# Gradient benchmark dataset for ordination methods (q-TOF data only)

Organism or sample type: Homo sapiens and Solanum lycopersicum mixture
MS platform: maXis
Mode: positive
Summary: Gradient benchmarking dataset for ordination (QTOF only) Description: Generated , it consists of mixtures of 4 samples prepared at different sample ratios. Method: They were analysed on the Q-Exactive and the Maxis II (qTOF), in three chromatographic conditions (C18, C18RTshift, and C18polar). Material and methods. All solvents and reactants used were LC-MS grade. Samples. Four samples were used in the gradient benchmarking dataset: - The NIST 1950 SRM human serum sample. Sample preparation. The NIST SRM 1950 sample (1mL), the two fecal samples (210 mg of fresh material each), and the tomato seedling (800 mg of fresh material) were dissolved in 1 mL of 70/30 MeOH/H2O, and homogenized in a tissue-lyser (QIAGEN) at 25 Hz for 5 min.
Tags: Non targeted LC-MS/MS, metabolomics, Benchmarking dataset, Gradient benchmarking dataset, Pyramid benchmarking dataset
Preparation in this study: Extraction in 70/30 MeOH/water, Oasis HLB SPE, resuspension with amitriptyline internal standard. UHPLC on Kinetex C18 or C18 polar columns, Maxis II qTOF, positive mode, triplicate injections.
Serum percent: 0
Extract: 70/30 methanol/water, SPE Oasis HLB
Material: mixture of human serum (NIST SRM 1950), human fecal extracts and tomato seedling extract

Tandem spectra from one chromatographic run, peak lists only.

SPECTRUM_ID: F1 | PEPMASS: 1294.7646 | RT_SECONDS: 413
Ion m/z  rel. int.
1294.760  999
838.597  55
423.272  91
417.353  54
416.353  202
398.337  68
295.102  71
273.223  108
261.222  79
255.211  96

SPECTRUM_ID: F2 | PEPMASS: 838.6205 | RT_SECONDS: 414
Ion m/z  rel. int.
838.619  999
821.632  24
820.608  35
695.490  34
261.223  25
255.212  188
161.132  81
159.117  34
147.117  24
145.100  32

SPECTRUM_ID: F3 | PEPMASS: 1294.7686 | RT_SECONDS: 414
Ion m/z  rel. int.
1294.766  999
839.616  61
423.275  79
417.358  57
416.352  194
399.353  42
398.339  55
261.226  62
255.209  94
145.050  57

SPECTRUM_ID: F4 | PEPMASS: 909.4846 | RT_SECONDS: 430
Ion m/z  rel. int.
909.485  999
791.527  55
698.003  52
681.354  83
622.023  88
621.259  62
608.622  57
352.147  60
350.882  62
250.994  62

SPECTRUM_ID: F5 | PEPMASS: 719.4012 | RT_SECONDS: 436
Ion m/z  rel. int.
719.398  999
622.021  81
548.524  84
510.153  67
492.265  113
491.265  274
469.209  125
337.209  75
251.132  92
95.089  67

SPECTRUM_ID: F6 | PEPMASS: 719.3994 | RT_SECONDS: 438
Ion m/z  rel. int.
719.398  999
622.017  49
491.263  290
491.215  59
470.192  67
469.276  53
469.204  98
285.103  60
241.066  60
193.118  51

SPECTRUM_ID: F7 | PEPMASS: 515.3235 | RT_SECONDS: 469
Ion m/z  rel. int.
515.320  999
383.810  52
353.272  56
261.802  62
257.775  55
254.976  51
203.052  102
185.042  58
159.118  68
137.096  74

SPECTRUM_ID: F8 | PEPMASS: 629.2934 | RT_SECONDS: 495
Ion m/z  rel. int.
629.293  999
627.271  63
289.151  61
270.984  135
167.074  75
151.004  58
136.061  58
110.110  64
96.093  79
95.050  58

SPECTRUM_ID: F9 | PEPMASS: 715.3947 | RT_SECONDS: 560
Ion m/z  rel. int.
715.403  999
491.254  216
491.199  66
466.227  64
465.211  81
360.771  57
266.866  57
184.076  74
159.120  62
95.083  85

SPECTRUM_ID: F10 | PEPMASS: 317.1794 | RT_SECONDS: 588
Ion m/z  rel. int.
317.178  999
297.134  69
257.106  56
245.105  106
239.096  57
227.097  80
203.060  106
165.008  149
146.996  97
128.986  185

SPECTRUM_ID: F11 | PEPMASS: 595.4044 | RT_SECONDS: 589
Ion m/z  rel. int.
358.206  35
353.194  17
337.192  29
336.192  93
335.191  611
321.178  14
319.183  14
318.182  195
317.179  999
317.107  18

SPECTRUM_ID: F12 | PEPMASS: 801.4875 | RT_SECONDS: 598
Ion m/z  rel. int.
551.286  524
529.249  258
491.264  999
429.240  293
351.161  267
333.199  319
296.787  299
245.136  299
195.103  261
125.996  325

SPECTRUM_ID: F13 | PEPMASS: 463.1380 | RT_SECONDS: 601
Ion m/z  rel. int.
300.066  151
299.062  999
285.011  110
281.051  165
227.024  135
226.044  111
225.043  792
224.068  98
223.065  357
207.035  166

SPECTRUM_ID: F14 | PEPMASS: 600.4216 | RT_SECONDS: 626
Ion m/z  rel. int.
352.240  574
303.195  393
233.152  539
221.154  999
203.144  512
195.114  329
171.118  324
165.091  525
157.101  532
145.102  480

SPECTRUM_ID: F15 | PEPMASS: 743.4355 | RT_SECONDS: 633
Ion m/z  rel. int.
743.434  999
581.366  60
520.300  101
519.295  131
507.395  50
465.208  83
342.997  43
215.025  44
206.972  45
184.076  62

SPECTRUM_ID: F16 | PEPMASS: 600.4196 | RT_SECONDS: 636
Ion m/z  rel. int.
233.154  724
221.154  999
209.133  495
203.143  572
197.133  714
171.118  546
165.092  675
159.117  493
157.101  757
145.101  773

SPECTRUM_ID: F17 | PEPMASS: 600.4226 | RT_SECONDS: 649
Ion m/z  rel. int.
352.243  96
338.213  175
337.205  999
319.193  215
221.153  194
203.142  155
165.092  242
159.115  97
157.102  158
145.102  140

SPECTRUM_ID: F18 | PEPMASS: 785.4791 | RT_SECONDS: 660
Ion m/z  rel. int.
785.478  999
535.318  107
535.290  103
492.266  57
491.263  224
335.265  92
259.199  56
184.073  853
184.037  91
119.085  54

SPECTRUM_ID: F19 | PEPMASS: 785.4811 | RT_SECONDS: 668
Ion m/z  rel. int.
785.479  999
536.305  29
535.289  83
492.270  89
491.262  343
335.250  31
318.207  29
284.818  33
184.073  310
109.101  28

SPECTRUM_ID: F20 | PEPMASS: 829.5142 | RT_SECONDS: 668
Ion m/z  rel. int.
829.507  999
573.485  72
567.548  55
566.539  61
551.271  103
520.302  90
519.293  294
333.200  126
318.939  50
297.156  51

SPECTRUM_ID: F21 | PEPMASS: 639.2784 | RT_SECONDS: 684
Ion m/z  rel. int.
637.303  234
582.244  382
581.244  999
553.277  183
552.272  176
526.173  198
525.178  377
394.090  125
393.089  614
337.023  373

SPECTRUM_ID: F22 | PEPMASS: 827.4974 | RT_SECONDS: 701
Ion m/z  rel. int.
827.489  999
549.261  93
519.297  238
397.326  57
335.264  66
331.191  72
305.984  93
196.971  56
184.074  99
127.040  60

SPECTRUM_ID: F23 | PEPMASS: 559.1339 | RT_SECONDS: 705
Ion m/z  rel. int.
559.131  999
357.074  58
301.067  52
287.014  63
283.061  53
227.029  60
225.042  122
224.996  49
195.097  49
191.107  82

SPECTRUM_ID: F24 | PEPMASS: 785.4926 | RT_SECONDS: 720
Ion m/z  rel. int.
677.500  46
491.264  99
313.269  53
307.223  60
303.911  61
266.991  52
186.075  45
185.076  144
184.073  999
123.089  50

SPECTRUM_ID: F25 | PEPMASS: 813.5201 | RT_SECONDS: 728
Ion m/z  rel. int.
813.508  999
536.285  40
535.294  80
520.301  56
519.296  170
519.247  47
335.257  39
185.043  38
184.072  296
119.073  38

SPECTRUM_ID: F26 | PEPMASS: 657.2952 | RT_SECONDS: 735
Ion m/z  rel. int.
625.262  861
614.308  476
613.302  999
598.275  676
597.271  928
581.277  843
553.273  463
538.254  488
537.247  768
511.266  536

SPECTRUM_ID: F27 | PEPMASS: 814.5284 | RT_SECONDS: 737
Ion m/z  rel. int.
814.518  999
812.516  37
743.456  41
536.293  84
535.286  302
535.228  47
520.307  87
519.294  160
184.073  192
134.100  47

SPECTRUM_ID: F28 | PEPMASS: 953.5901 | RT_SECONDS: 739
Ion m/z  rel. int.
953.583  999
697.342  70
660.354  66
659.358  107
530.860  60
290.710  58
259.196  74
228.140  55
202.171  57
178.095  66

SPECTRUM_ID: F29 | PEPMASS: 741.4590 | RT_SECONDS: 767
Ion m/z  rel. int.
741.452  999
629.431  40
493.276  31
492.260  78
491.263  312
469.271  33
337.271  29
307.226  45
306.277  56
127.038  32

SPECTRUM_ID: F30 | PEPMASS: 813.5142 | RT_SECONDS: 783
Ion m/z  rel. int.
813.515  564
810.595  49
536.283  33
535.290  115
521.307  50
519.293  140
351.142  36
186.078  38
185.076  127
184.074  999

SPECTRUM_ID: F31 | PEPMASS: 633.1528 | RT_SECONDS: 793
Ion m/z  rel. int.
633.148  999
605.272  49
545.249  90
535.266  44
357.073  109
301.063  103
299.067  49
227.038  54
225.045  55
223.062  42

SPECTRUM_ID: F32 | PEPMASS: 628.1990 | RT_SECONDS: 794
Ion m/z  rel. int.
359.026  327
357.063  215
356.074  404
355.070  999
300.061  228
299.060  723
285.008  698
225.044  427
224.064  163
223.065  774

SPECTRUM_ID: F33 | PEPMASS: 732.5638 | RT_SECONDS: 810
Ion m/z  rel. int.
570.497  140
553.502  204
552.502  359
534.483  191
316.273  94
298.276  169
280.263  144
262.249  232
185.076  113
184.073  999

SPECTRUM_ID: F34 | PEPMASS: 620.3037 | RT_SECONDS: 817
Ion m/z  rel. int.
562.290  306
561.286  748
558.017  357
540.006  999
477.990  365
475.993  245
455.987  203
413.977  151
393.971  245
331.955  148

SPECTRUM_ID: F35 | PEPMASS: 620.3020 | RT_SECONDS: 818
Ion m/z  rel. int.
562.289  322
561.286  887
558.016  301
540.007  999
477.990  324
475.994  216
455.988  190
415.973  122
413.979  130
393.971  191

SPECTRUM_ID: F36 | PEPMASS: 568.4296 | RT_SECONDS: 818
Ion m/z  rel. int.
211.148  489
209.133  532
185.132  471
183.116  460
173.134  520
159.116  448
157.103  527
145.102  999
143.084  422
133.101  466

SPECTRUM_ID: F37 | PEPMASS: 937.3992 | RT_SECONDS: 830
Ion m/z  rel. int.
935.568  137
771.496  56
770.494  352
769.487  999
769.403  58
519.298  53
492.277  39
491.258  70
335.258  40
308.223  34

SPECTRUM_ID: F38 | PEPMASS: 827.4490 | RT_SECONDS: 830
Ion m/z  rel. int.
825.523  78
771.526  74
771.474  78
770.488  400
769.489  999
519.294  99
491.265  104
409.196  58
305.981  73
207.142  62

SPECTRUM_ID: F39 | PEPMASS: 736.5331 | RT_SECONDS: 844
Ion m/z  rel. int.
736.533  999
718.519  21
627.472  53
554.502  22
464.278  22
439.237  21
400.737  22
184.073  67
159.116  21
148.996  22

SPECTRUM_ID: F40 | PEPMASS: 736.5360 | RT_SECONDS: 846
Ion m/z  rel. int.
736.532  999
718.541  6
718.505  5
627.458  7
574.477  5
556.473  9
554.517  6
482.317  10
184.076  13
135.117  6

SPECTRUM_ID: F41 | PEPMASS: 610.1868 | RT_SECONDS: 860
Ion m/z  rel. int.
418.995  243
357.062  186
356.071  233
355.068  999
299.062  563
285.009  499
240.096  195
239.095  419
167.058  305
149.044  201

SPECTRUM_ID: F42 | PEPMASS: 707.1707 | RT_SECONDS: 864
Ion m/z  rel. int.
707.171  999
597.482  241
597.436  115
595.470  178
575.508  147
355.072  96
301.068  124
223.065  114
184.076  286
134.982  129

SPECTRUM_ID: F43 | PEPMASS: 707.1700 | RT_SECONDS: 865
Ion m/z  rel. int.
707.168  999
597.480  125
575.494  77
360.029  59
359.027  72
357.070  96
355.070  77
300.066  59
223.069  60
184.075  125

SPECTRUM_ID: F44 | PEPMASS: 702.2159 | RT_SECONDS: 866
Ion m/z  rel. int.
429.090  187
371.102  219
359.028  547
356.070  365
355.070  999
299.063  662
285.011  363
225.046  254
223.064  500
184.074  217

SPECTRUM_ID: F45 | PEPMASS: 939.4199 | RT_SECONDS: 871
Ion m/z  rel. int.
773.503  104
772.503  543
771.500  999
771.355  63
519.308  55
491.266  51
288.854  39
135.123  39
101.101  40

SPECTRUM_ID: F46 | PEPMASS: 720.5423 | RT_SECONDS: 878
Ion m/z  rel. int.
720.540  999
660.504  32
596.469  35
335.261  48
329.156  31
283.281  34
265.080  31
239.114  31
184.071  75
107.089  34

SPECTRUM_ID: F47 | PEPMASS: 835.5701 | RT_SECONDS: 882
Ion m/z  rel. int.
613.491  84
595.474  94
575.500  100
337.271  112
336.263  221
335.258  999
261.221  157
243.210  74
184.073  349
107.086  66

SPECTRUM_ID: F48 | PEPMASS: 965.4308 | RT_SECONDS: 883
Ion m/z  rel. int.
800.529  36
799.540  115
798.527  423
798.406  42
797.517  999
782.635  36
558.383  34
519.290  162
335.235  47
175.127  54

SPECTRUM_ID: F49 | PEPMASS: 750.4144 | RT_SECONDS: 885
Ion m/z  rel. int.
729.443  77
712.391  77
711.380  500
710.375  368
710.322  81
709.379  999
635.461  59
627.449  77
342.276  143
313.270  79

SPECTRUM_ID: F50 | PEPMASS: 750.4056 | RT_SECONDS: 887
Ion m/z  rel. int.
712.375  257
711.378  605
710.388  675
709.379  999
387.245  87
342.279  236
335.256  446
313.272  765
261.224  273
257.249  134

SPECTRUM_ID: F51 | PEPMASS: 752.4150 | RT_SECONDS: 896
Ion m/z  rel. int.
713.377  71
712.379  264
711.381  624
710.385  588
709.379  999
401.273  54
343.284  48
342.280  98
313.276  73
184.071  39

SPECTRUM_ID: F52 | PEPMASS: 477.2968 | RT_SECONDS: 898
Ion m/z  rel. int.
365.167  157
310.103  153
309.104  317
307.115  66
283.203  65
271.058  67
254.048  198
253.043  999
233.043  72
147.119  101

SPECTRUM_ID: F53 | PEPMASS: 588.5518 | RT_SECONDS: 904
Ion m/z  rel. int.
588.552  999
586.055  147
559.019  69
558.018  455
413.987  78
279.227  67
193.081  60
165.131  58
162.090  60
153.122  82

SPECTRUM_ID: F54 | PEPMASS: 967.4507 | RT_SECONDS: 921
Ion m/z  rel. int.
801.536  103
800.534  571
800.458  46
799.531  999
799.424  52
522.304  37
521.310  76
519.296  60
335.263  39
211.006  36

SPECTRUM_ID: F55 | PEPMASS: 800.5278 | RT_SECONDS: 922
Ion m/z  rel. int.
800.535  999
621.486  38
523.317  35
522.308  94
521.306  346
520.294  128
519.294  449
337.275  58
335.257  51
203.045  50

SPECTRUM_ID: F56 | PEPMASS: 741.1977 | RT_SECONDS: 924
Ion m/z  rel. int.
415.038  265
359.028  560
344.982  309
300.065  219
299.064  999
281.053  254
239.097  432
225.045  252
167.057  398
149.046  240

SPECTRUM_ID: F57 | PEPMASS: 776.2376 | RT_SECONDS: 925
Ion m/z  rel. int.
429.091  175
371.100  258
359.028  511
356.070  394
355.071  999
300.063  211
299.062  634
285.011  309
225.045  175
223.063  407

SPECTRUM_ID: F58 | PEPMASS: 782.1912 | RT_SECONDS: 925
Ion m/z  rel. int.
782.182  128
357.068  22
356.076  24
301.064  15
299.061  14
227.038  11
225.046  17
185.076  35
184.074  999
125.002  17

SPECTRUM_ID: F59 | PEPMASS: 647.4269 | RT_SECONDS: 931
Ion m/z  rel. int.
647.420  999
644.490  73
591.367  75
535.301  166
479.238  122
424.171  64
423.175  162
368.102  62
347.178  69
345.134  62

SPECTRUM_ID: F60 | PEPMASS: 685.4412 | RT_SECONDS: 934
Ion m/z  rel. int.
685.434  999
683.533  58
576.512  67
575.506  214
573.482  44
571.472  56
313.273  33
263.233  36
169.024  71
123.117  37

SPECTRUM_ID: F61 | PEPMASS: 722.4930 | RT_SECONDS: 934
Ion m/z  rel. int.
685.438  459
663.453  417
608.396  505
607.387  910
552.337  422
551.329  994
496.268  321
495.266  999
439.203  298
148.996  306

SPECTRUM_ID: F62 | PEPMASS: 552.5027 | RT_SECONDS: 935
Ion m/z  rel. int.
550.632  80
309.139  37
291.146  41
280.269  115
263.258  170
262.254  999
251.262  54
250.253  77
105.070  48
95.085  39

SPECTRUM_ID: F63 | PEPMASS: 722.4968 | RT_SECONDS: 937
Ion m/z  rel. int.
685.434  389
664.460  151
663.453  346
608.395  339
607.389  808
552.335  331
551.329  999
496.269  317
495.266  963
439.200  225

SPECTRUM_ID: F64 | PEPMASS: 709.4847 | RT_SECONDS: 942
Ion m/z  rel. int.
664.460  180
663.451  463
608.396  285
607.392  754
552.337  356
551.330  952
496.270  332
495.265  999
439.205  216
134.982  238

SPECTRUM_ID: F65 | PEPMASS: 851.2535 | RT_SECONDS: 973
Ion m/z  rel. int.
429.090  209
372.103  187
371.103  277
359.028  400
357.068  241
356.073  311
355.072  999
300.059  188
299.063  377
285.012  184
